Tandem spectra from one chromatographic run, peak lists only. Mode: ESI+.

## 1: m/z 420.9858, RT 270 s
74.0091:25 77.0785:25 86.0981:50 98.9795:100 104.9965:75 148.8819:25 153.0293:25 160.0642:25 198.9770:25 203.9418:25 218.9515:25 230.0904:25 256.9680:50 301.1567:100

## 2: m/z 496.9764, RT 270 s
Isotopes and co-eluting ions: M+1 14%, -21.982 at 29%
45.0349:9 98.9767:9 103.9651:9 180.0916:9 193.1133:9 241.0450:9 242.1525:18 256.9702:100 274.9873:18 276.8502:9 286.9821:9 309.2339:9 338.9747:36 414.9711:50

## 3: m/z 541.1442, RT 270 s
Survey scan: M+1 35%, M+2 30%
44.9086:17 86.1007:17 98.9236:17 120.9766:17 146.0914:17 180.0708:17 184.0796:34 247.0384:17 249.1990:17 256.9770:34 399.1276:34 455.9497:34 481.1509:34 541.1417:100

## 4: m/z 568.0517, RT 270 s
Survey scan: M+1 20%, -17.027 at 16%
144.9488:25 148.1369:25 152.1579:25 184.0606:25 230.0200:25 244.1049:25 252.0535:25 269.9326:25 303.9238:25 410.0673:75 486.0587:100 489.3361:50 507.9925:50 508.1287:50

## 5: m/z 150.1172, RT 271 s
44.9821:2 56.0519:69 61.0128:100 74.0284:9 84.0474:3 87.0290:10 102.0609:3 133.0370:3

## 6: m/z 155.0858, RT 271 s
42.0365:8 43.0439:8 56.0508:95 57.0718:8 58.0656:8 61.0139:100 68.0561:8 69.0405:8 74.0248:15 87.0290:15 95.0594:31 109.0820:15 112.9257:15 155.0858:15

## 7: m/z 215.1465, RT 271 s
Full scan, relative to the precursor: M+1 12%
70.0672:100 98.9767:9 154.9301:3

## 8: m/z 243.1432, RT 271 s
67.0466:6 70.0660:30 82.9994:6 86.0993:6 97.9934:6 98.9781:100 99.9775:18 100.9819:30 102.9559:6 112.9272:12 135.9527:6 142.0381:12 153.0849:6 154.9336:12

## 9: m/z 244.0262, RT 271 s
61.0161:7 70.0166:7 82.9994:62 85.0023:7 86.0993:7 98.9767:28 101.0130:100 101.9729:14 111.0059:39 112.0522:21 112.9212:28 124.0345:14 140.9231:28 143.0229:14

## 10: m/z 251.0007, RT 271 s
56.9667:26 64.9686:26 81.0748:13 82.9840:13 83.9779:13 86.0980:26 98.9837:26 100.9734:13 107.9898:13 142.0029:13 163.0561:13 169.0320:13 196.9758:39 223.9834:100

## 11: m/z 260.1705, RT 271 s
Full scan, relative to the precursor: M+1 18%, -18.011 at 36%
54.9859:2 83.0634:5 84.0436:7 86.0980:7 98.9767:100

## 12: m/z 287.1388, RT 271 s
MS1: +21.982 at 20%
56.9636:13 82.9853:13 83.9727:13 86.1007:13 92.0432:13 94.0182:13 98.9795:100 100.9367:13 154.9424:26 156.0359:26 170.0567:26 184.0052:26 188.0130:26 242.1590:26

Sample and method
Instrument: ABI Sciex 6600 TripleTOF
Preparation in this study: Cells extracted with acetonitrile:methanol:water 2:2:1 with labeled internal standards, homogenized, sonicated, dried, reconstituted in 50% acetonitrile; HILIC (BEH Amide) UPLC with TripleTOF 6600 IDA, positive mode.
Run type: pooled QC
Run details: treatment: quality control; chromatography: Reversed phase; ACQUITY UPLC BEH Amide (100 x 2.1mm,1.7um); material: Breast cancer cells
Title: Untargeted metabolomic profile in control and YEATS4 knockdown MCF-7 cells
